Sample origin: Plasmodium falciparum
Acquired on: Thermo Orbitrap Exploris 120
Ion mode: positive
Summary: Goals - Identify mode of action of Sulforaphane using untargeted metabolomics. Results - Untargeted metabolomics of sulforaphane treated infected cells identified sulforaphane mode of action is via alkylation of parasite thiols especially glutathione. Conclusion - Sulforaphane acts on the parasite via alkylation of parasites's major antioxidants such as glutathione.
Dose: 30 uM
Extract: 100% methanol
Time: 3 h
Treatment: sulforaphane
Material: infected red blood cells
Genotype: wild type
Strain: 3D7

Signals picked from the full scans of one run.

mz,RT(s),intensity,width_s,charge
213.094,484,4.8e5,4,-
581.341,484,3.7e5,16,-
613.182,484,3.2e5,85,-
625.237,484,3.0e5,108,-
239.128,485,7.3e5,9,-
855.100,485,4.3e5,24,-
499.187,486,2.2e6,44,-
684.582,486,8.6e5,24,-
845.344,486,5.8e5,6,2
940.897,486,5.5e5,8,-
999.687,486,5.0e5,64,-
821.348,486,4.9e5,19,-
538.119,486,4.8e5,28,-
212.102,486,4.3e5,6,-
239.054,486,3.2e5,10,-
227.183,486,3.2e5,6,-
771.223,486,3.1e5,18,-
466.197,486,3.0e5,10,-
170.140,486,2.6e5,6,-
491.300,486,2.6e5,16,-
298.154,486,2.4e5,9,-
739.282,487,5.1e5,27,-
239.066,487,3.9e5,11,-
463.352,487,2.6e5,10,-
760.361,487,2.6e5,6,-
471.354,487,2.0e6,53,-
760.536,487,1.4e6,10,-
976.387,487,1.1e6,18,-
853.330,487,3.9e5,5,-
885.409,487,3.5e5,22,-
328.190,488,1.1e6,56,-
760.759,488,1.0e6,6,-
939.896,488,8.9e5,27,-
940.398,488,4.8e5,19,-
239.163,488,3.6e5,11,-
690.289,488,3.5e5,38,-
228.173,488,2.7e5,18,-
211.180,488,2.6e5,5,-
241.113,490,1.1e6,13,-
239.155,490,4.3e5,28,-
285.167,490,4.1e5,43,-
472.357,491,7.4e5,19,-
337.679,491,6.7e5,11,-
964.895,491,6.6e5,14,-
1032.768,491,6.3e5,16,-
734.277,491,4.9e5,16,1
450.183,491,3.5e5,10,-
573.306,491,3.5e5,10,-
1033.436,492,1.0e6,11,-
477.169,492,6.5e5,6,-
239.043,492,4.9e5,16,-
846.344,492,3.2e5,8,-
684.782,493,9.0e5,15,-
758.222,493,5.0e5,149,-
187.108,493,4.6e5,10,-
130.050,493,3.9e5,16,-
465.274,494,1.9e6,26,1
855.601,494,1.4e6,6,-
855.475,494,1.0e6,11,-
684.683,494,1.0e6,30,-
481.206,494,9.6e5,17,-
1033.770,494,7.6e5,20,-
1034.102,494,4.0e5,11,-
419.214,494,3.3e5,12,-
847.401,495,6.7e5,12,-
836.353,495,6.3e5,17,2
899.900,495,4.3e5,15,-
371.197,495,3.5e5,7,-
99.091,495,3.4e5,18,-
79.701,495,3.3e5,22,-
187.126,495,2.3e5,7,-
699.256,495,2.0e5,6,-
954.903,496,2.1e6,23,1
760.312,496,1.0e6,7,3
977.257,496,4.5e5,16,-
79.590,497,7.3e5,22,-
715.263,497,5.4e5,15,-
781.353,497,5.1e5,15,-
715.805,497,4.9e5,10,-
241.094,497,4.7e5,9,-
81.977,497,3.2e5,13,-
239.091,498,1.8e6,14,-
846.398,498,1.6e6,15,-
684.582,498,8.6e5,8,-
584.439,498,7.8e5,14,-
684.383,498,7.5e5,13,2
855.351,498,5.5e5,31,-
954.069,498,3.6e5,6,-
422.178,498,3.5e5,12,-
477.187,498,2.2e6,24,-
239.125,498,1.6e6,7,-
760.423,498,1.2e6,5,-
372.196,498,8.2e5,15,-
855.225,498,6.9e5,11,-
105.934,498,6.3e5,22,-
964.393,498,6.3e5,26,-
237.091,498,5.6e5,27,-
821.349,498,5.6e5,6,-
477.253,498,4.6e5,15,-
221.096,498,4.5e5,24,-
